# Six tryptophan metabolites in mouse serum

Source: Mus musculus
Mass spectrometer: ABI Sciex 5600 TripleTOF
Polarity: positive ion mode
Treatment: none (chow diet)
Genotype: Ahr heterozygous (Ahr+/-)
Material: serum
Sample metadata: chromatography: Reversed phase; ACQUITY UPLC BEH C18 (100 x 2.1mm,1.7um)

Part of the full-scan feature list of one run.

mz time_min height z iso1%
982.4843 7.73 3.2e3 1 89
792.9775 7.73 1.3e3 - -
983.7374 7.73 1.3e3 - -
990.9686 7.73 1.2e3 - -
195.0989 7.77 2.2e3 - -
311.1467 7.86 1.4e3 - -
479.2828 7.90 2.6e3 1 19
597.3443 7.94 1.8e3 - -
523.3061 8.12 2.1e3 1 32
311.1457 8.12 2.1e3 - -
267.1197 8.16 1.9e3 1 12
195.0989 8.16 1.3e3 - -
283.1513 8.20 1.1e3 - -
614.8360 8.25 4.4e3 2 68
567.3336 8.33 1.5e3 1 30
341.0923 8.55 2.2e3 - -
269.1358 8.59 2.1e5 1 14
229.1435 8.59 1.8e5 1 18
537.2637 8.59 3.1e4 1 25
247.1543 8.59 2.9e4 1 15
546.2115 8.59 2.4e4 1 49
515.2798 8.59 1.1e4 1 32
531.2464 8.59 1.0e4 1 25
171.1013 8.59 8.5e3 - -
549.2196 8.59 6.3e3 1 21
185.1171 8.59 4.3e3 - -
125.0957 8.59 4.1e3 - -
559.2458 8.59 2.6e3 - -
292.2116 8.59 2.5e3 - -
225.1100 8.59 2.2e3 - -
139.1114 8.59 2.1e3 - -
285.1053 8.59 2.0e3 - -
211.1330 8.59 1.5e3 - -
611.3606 8.59 1.4e3 1 34
268.2891 8.59 1.2e3 - -
291.1183 8.63 4.2e3 - -
301.0711 8.63 2.2e3 - -
303.0739 8.63 1.6e3 1 19
493.2976 8.63 1.4e3 1 19
273.9023 8.63 1.2e3 - -
568.1931 8.63 1.1e3 - -
300.0661 8.76 6.4e3 - -
537.3229 8.81 1.8e3 1 26
655.3855 8.81 1.1e3 - -
209.1153 8.89 1.1e3 - -
570.3411 8.89 1.1e3 - -
355.1366 8.94 2.4e3 - -
158.9610 9.20 1.1e3 - -
853.9664 9.28 1.1e3 - -
854.0907 9.28 1.1e3 - -
295.1509 9.37 1.3e3 - -
480.2766 9.41 1.5e3 1 28
283.1511 9.58 4.7e4 1 14
243.1585 9.58 1.8e4 - -
306.2272 9.58 1.2e3 - -
314.0804 9.63 1.1e3 - -
327.1769 9.71 8.1e3 - -
287.1849 9.71 2.5e3 - -
199.1326 9.76 1.2e4 - -
239.1252 9.76 8.5e3 - -
153.1268 9.76 2.9e3 - -
225.1096 9.93 3.1e3 - -
185.1165 9.93 1.2e3 - -
213.1096 9.97 6.6e3 1 8
972.1417 10.10 3.4e3 3 101
972.0277 10.10 3.1e3 3 105
971.9187 10.10 2.3e3 3 134
359.2584 10.10 2.1e3 - -
211.1327 10.10 1.4e3 - -
233.1146 10.10 1.2e3 - -
930.2676 10.15 3.4e3 - -
930.3676 10.15 2.6e3 - -
930.4683 10.15 2.3e3 - -
930.1686 10.15 1.7e3 - -
972.0344 10.15 1.6e3 3 209
930.0671 10.15 1.3e3 - -
383.2026 10.19 1.2e3 - -
266.1723 10.28 3.8e3 - -
295.1516 10.28 3.0e3 1 11
226.1799 10.28 2.0e3 - -
383.1670 10.32 3.6e3 - -
361.1871 10.32 1.1e3 - -
311.1462 10.36 2.3e4 - -
970.2506 10.40 1.1e4 3 148
988.3687 10.40 2.2e3 - -
988.4776 10.40 2.2e3 - -
873.5297 10.40 2.2e3 - -
972.8061 10.40 2.1e3 - -
873.6283 10.40 1.9e3 - -
973.1398 10.40 1.6e3 - -
988.6978 10.40 1.5e3 - -
988.2544 10.40 1.3e3 3 173
970.4738 10.45 1.9e4 - -
970.3606 10.45 1.8e4 - -
970.6966 10.45 1.3e4 - -
970.8067 10.45 1.0e4 - -
970.1400 10.45 5.0e3 1 55
970.0263 10.45 4.3e3 1 86
972.9151 10.45 2.2e3 - -
873.4305 10.45 2.0e3 - -
873.3267 10.45 1.9e3 2 67
873.7276 10.45 1.8e3 - -
972.6940 10.45 1.7e3 3 128
956.2439 10.45 1.5e3 - -
973.2464 10.45 1.5e3 1 45
969.9167 10.45 1.3e3 - -
975.1368 10.45 1.2e3 - -
319.1593 10.49 1.5e3 - -
948.0170 10.53 2.0e3 - -
968.4690 10.58 9.9e3 3 100
968.2471 10.58 5.4e3 3 242
971.0248 10.58 4.9e3 - -
971.2475 10.58 2.6e3 - -
971.3605 10.58 2.0e3 - -
974.5763 10.58 1.9e3 - -
974.3547 10.58 1.6e3 3 107
974.4671 10.58 1.5e3 - -
986.6956 10.58 1.4e3 - -
986.5897 10.58 1.3e3 - -
973.4729 10.58 1.3e3 - -
986.4758 10.58 1.1e3 - -
968.3598 10.62 5.4e3 3 224
297.1665 10.66 1.7e5 1 15
257.1741 10.66 8.0e4 - -
275.1849 10.66 7.3e4 1 13
328.0957 10.66 3.1e3 - -
320.2423 10.66 3.0e3 - -
239.1635 10.66 1.2e3 - -
259.1811 10.66 1.1e3 - -
974.8058 10.71 2.5e3 - -
974.9182 10.71 1.9e3 - -
975.0253 10.71 1.6e3 3 129
313.1410 10.71 1.3e3 - -
441.2076 10.88 2.1e3 - -
982.0249 10.92 2.9e3 - -
213.1479 10.92 1.9e3 - -
981.9128 10.92 1.8e3 3 116
981.8062 10.92 1.4e3 3 222
373.2731 11.05 1.8e4 1 27
355.2624 11.05 7.1e3 - -
397.1822 11.05 5.4e3 1 20
391.2829 11.05 2.9e3 1 24
431.2752 11.05 2.9e3 - -
467.1506 11.14 4.7e3 - -
251.1274 11.14 2.0e3 - -
375.2006 11.18 2.1e3 1 19
239.1250 11.22 8.4e3 - -
373.2732 11.22 7.1e3 - -
199.1322 11.22 3.6e3 - -
355.2631 11.22 1.8e3 - -
369.1879 11.35 1.7e3 - -
389.2679 11.40 1.2e4 1 25
353.2471 11.40 1.1e4 - -
429.2600 11.40 5.6e3 1 22
371.2576 11.40 5.1e3 - -
391.2839 11.44 3.9e4 1 36
373.2733 11.44 2.5e4 1 22
431.2763 11.44 1.8e4 - -
355.2627 11.48 6.7e3 1 25
407.2786 11.48 1.5e3 - -
397.1829 11.53 1.1e4 - -
339.1774 11.53 2.1e3 - -
257.1739 11.53 2.0e3 - -
237.1470 11.57 1.5e3 - -
277.1408 11.57 1.2e3 - -
250.1771 11.61 3.6e3 1 14
228.1952 11.66 2.6e3 1 14
311.1826 11.70 3.7e4 1 15
271.1902 11.70 9.7e3 1 13
411.1984 11.70 8.5e3 1 15
289.2006 11.70 5.9e3 - -
277.1404 11.83 1.4e3 - -
255.1583 11.83 1.2e3 - -
237.1477 11.83 1.1e3 - -
311.1825 11.92 7.1e3 - -
271.1897 11.92 2.5e3 - -
457.3283 11.92 2.1e3 - -
411.1975 11.96 8.0e4 - -
412.2019 11.96 6.4e4 - -
389.2158 11.96 2.5e4 - -
257.1742 11.96 5.5e3 - -
227.1635 11.96 2.3e3 - -
483.2540 11.96 1.9e3 1 33
389.2677 12.04 6.1e3 - -
429.2596 12.04 1.2e3 - -
512.3334 12.09 2.6e3 1 35
534.3157 12.09 2.0e3 1 20
309.1303 12.17 3.4e3 - -
323.1828 12.17 1.0e3 - -
353.1915 12.22 6.8e3 - -
425.2129 12.30 1.5e5 1 18
403.2319 12.30 6.0e4 1 21
373.2733 12.30 5.5e4 1 20
355.2624 12.30 4.1e4 - -
431.2758 12.30 1.1e4 1 24
385.2216 12.30 1.1e4 - -
257.1747 12.30 4.3e3 - -
420.2579 12.30 4.2e3 - -
391.2838 12.30 3.9e3 1 25
426.3212 12.30 2.9e3 1 32
456.1430 12.30 2.8e3 - -
397.1823 12.30 2.3e3 - -
448.2880 12.30 2.2e3 - -
253.1417 12.30 1.0e3 - -
441.2082 12.35 1.2e3 1 33
552.3269 12.35 1.0e3 - -
580.2984 12.39 1.2e3 - -
325.1980 12.43 5.2e4 1 16
357.2779 12.43 2.4e4 - -
285.2055 12.43 2.3e4 - -
303.2165 12.43 1.3e4 - -
558.3145 12.43 4.1e3 1 29
536.3319 12.43 4.0e3 1 32
518.3226 12.43 1.2e3 - -
409.1615 12.48 1.8e3 - -
281.1717 12.56 1.1e3 - -
556.3001 12.56 1.1e3 - -
417.2467 12.61 4.6e4 - -
399.2373 12.61 1.7e4 - -
462.3052 12.61 2.9e3 - -
229.1427 12.61 1.8e3 - -
257.1739 12.61 1.5e3 - -
435.2745 12.61 1.0e3 - -
367.2084 12.69 6.0e3 - -
524.2755 12.69 2.3e3 1 31
584.3324 12.74 2.6e4 1 42
437.1922 12.74 1.3e4 - -
606.3145 12.74 1.2e4 1 33
370.2948 12.74 8.1e3 - -
415.2098 12.74 6.2e3 - -
460.2693 12.74 3.8e3 - -
566.3214 12.74 3.8e3 - -
241.1791 12.74 2.9e3 - -
311.1828 12.74 2.1e3 - -
500.2759 12.74 1.8e3 - -
534.3164 12.74 1.0e3 - -
560.3325 12.78 1.2e4 1 35
339.2137 12.78 8.6e3 1 17
582.3134 12.78 7.7e3 1 29
542.3213 12.78 2.3e3 1 31
357.2768 12.78 1.3e3 - -
241.1407 12.82 1.3e3 - -
431.2632 12.86 2.2e4 - -
586.3491 12.86 1.9e3 - -
448.2884 12.86 1.7e3 - -
299.2212 12.91 2.9e3 - -
317.2311 12.91 1.5e3 - -
267.1579 12.91 1.0e3 - -
562.3468 12.95 2.1e3 1 39
372.3109 12.99 1.6e4 - -
295.1893 12.99 3.1e3 - -
415.2108 13.04 9.7e4 - -
437.1927 13.04 9.4e4 1 27
851.3949 13.04 3.0e4 - -
416.2159 13.08 5.1e4 1 8
460.2689 13.08 3.7e4 1 29
432.2378 13.08 7.3e3 - -
453.1660 13.08 3.1e3 - -
337.2340 13.08 1.3e3 - -
588.3632 13.12 3.6e3 1 37
195.1012 13.12 2.2e3 1 14
502.2918 13.12 1.5e3 - -
167.0696 13.12 1.4e3 - -
628.3584 13.12 1.2e3 - -
516.3086 13.17 1.5e3 - -
492.3075 13.21 2.1e3 - -
409.2547 13.21 1.2e3 - -
775.5999 13.21 1.0e3 - -
257.1742 13.30 9.2e3 - -
353.2285 13.30 2.8e3 - -
313.2361 13.30 1.5e3 - -
357.2782 13.38 4.1e4 1 24
375.2891 13.38 2.1e3 - -
785.5879 13.38 1.8e3 - -
468.3077 13.43 9.5e4 - -
400.3414 13.43 7.8e4 - -
490.2893 13.43 1.3e4 - -
542.3220 13.47 5.4e5 1 41
564.3047 13.47 6.1e4 1 34
500.2761 13.47 2.7e4 1 25
299.6254 13.47 6.7e3 - -
566.3209 13.51 8.1e3 - -
496.3367 13.51 2.5e3 - -
780.5504 13.51 2.4e3 1 41
538.4208 13.51 1.9e3 1 37
709.4670 13.51 1.8e3 - -
754.5711 13.51 1.4e3 - -
425.7846 13.51 1.3e3 - -
782.5612 13.51 1.1e3 - -
828.5486 13.51 1.0e3 - -
518.3225 13.56 8.5e4 1 31
813.6772 13.56 3.0e4 - -
540.3042 13.56 1.3e4 - -
800.6135 13.56 4.5e3 - -
835.5985 13.56 4.1e3 - -
835.6622 13.56 3.8e3 1 55
811.5995 13.56 3.4e3 - -
506.3219 13.56 2.7e3 - -
530.3208 13.56 1.8e3 - -
822.5926 13.56 1.5e3 1 52
774.5963 13.56 1.4e3 - -
740.4320 13.56 1.2e3 - -
764.6048 13.56 1.1e3 - -
546.8637 13.56 1.1e3 - -
784.5796 13.56 1.0e3 - -
512.3329 13.60 4.6e4 - -
812.6131 13.60 4.2e4 - -
788.6135 13.60 4.0e4 - -
385.3366 13.60 2.6e3 2 35
505.3156 13.60 1.6e3 - -
399.3419 13.60 1.2e3 - -
790.5634 13.60 1.1e3 - -
494.3216 13.64 3.2e5 1 43
516.3047 13.64 4.7e4 1 35
987.6397 13.64 1.4e4 - -
452.2764 13.64 3.5e3 - -
407.8463 13.64 1.1e3 - -
549.2741 13.69 1.7e3 - -
504.3035 13.69 1.4e3 - -
772.6180 13.69 1.3e3 - -
700.4491 13.69 1.2e3 - -
814.6206 13.73 5.8e3 - -
678.4681 13.73 2.5e3 1 45
343.7865 13.73 1.5e3 - -
337.2730 13.73 1.5e3 - -
500.2720 13.73 1.4e3 - -
800.6658 13.73 1.3e3 - -
568.3369 13.81 1.9e6 1 34
526.2908 13.81 1.1e5 1 30
590.3194 13.81 1.0e5 1 36
312.6319 13.81 1.0e4 2 33
639.3477 13.81 4.8e3 - -
695.4377 13.81 1.5e3 - -
766.5339 13.81 1.0e3 - -
544.3377 13.86 1.1e6 - -
545.3415 13.86 8.4e5 1 8
502.2904 13.86 1.1e5 1 30
566.3181 13.86 6.8e4 1 32
482.3220 13.86 4.6e4 - -
478.2904 13.86 2.0e4 1 28
613.8708 13.86 5.3e3 - -
797.6161 13.86 1.9e3 - -
520.3376 13.90 2.4e6 1 39
588.3737 13.90 1.2e4 - -
518.6877 13.90 1.0e4 - -
502.3271 13.90 9.0e3 - -
526.9562 13.90 7.5e3 - -
819.9635 13.90 3.6e3 2 82
560.2949 13.90 2.8e3 - -
279.2306 13.90 1.1e3 - -
542.3199 13.94 1.1e5 1 32
548.2970 13.94 1.5e4 2 73
288.6321 13.94 9.2e3 2 36
623.4341 13.94 8.5e3 1 54
289.6309 13.94 3.7e3 - -
279.6456 13.94 2.9e3 - -
319.1591 13.94 1.2e3 - -
808.5802 13.94 1.0e3 - -
724.4592 13.99 2.7e3 - -
934.5277 13.99 2.2e3 - -
837.6180 13.99 1.7e3 - -
913.6078 13.99 1.7e3 - -
570.3538 14.03 1.3e5 - -
528.3061 14.03 9.9e3 1 28
836.6713 14.03 1.6e3 - -
445.3672 14.03 1.4e3 - -
650.4012 14.03 1.2e3 - -
508.3379 14.07 5.0e4 1 26
530.3192 14.07 9.3e3 - -
454.2909 14.07 7.9e3 - -
775.6009 14.07 1.2e3 - -
560.8785 14.07 1.1e3 - -
496.3374 14.12 1.0e6 1 29
518.3200 14.12 1.1e5 1 25
267.6451 14.12 3.1e3 - -
763.5979 14.16 5.4e3 - -
838.6304 14.16 5.0e3 - -
796.6182 14.16 3.3e3 1 33
506.3572 14.16 3.1e3 - -
791.6209 14.16 3.0e3 - -
700.4560 14.16 1.5e3 - -
828.5448 14.16 1.3e3 - -
354.1939 14.16 1.0e3 - -
303.2318 14.20 8.2e4 1 24
788.6138 14.20 4.8e4 1 45
812.6128 14.20 4.8e4 1 58
813.6791 14.20 2.9e4 - -
725.5538 14.20 1.1e4 1 36
504.3072 14.20 8.9e3 - -
834.5929 14.20 8.7e3 - -
810.5945 14.20 8.7e3 1 49
762.5971 14.20 6.0e3 - -
395.2195 14.20 4.1e3 1 38
836.6593 14.20 2.0e3 - -
784.5802 14.20 1.9e3 - -
752.5550 14.20 1.3e3 - -
773.6317 14.20 1.3e3 - -
655.9428 14.20 1.1e3 - -
391.2814 14.20 1.1e3 - -
711.2699 14.20 1.0e3 - -
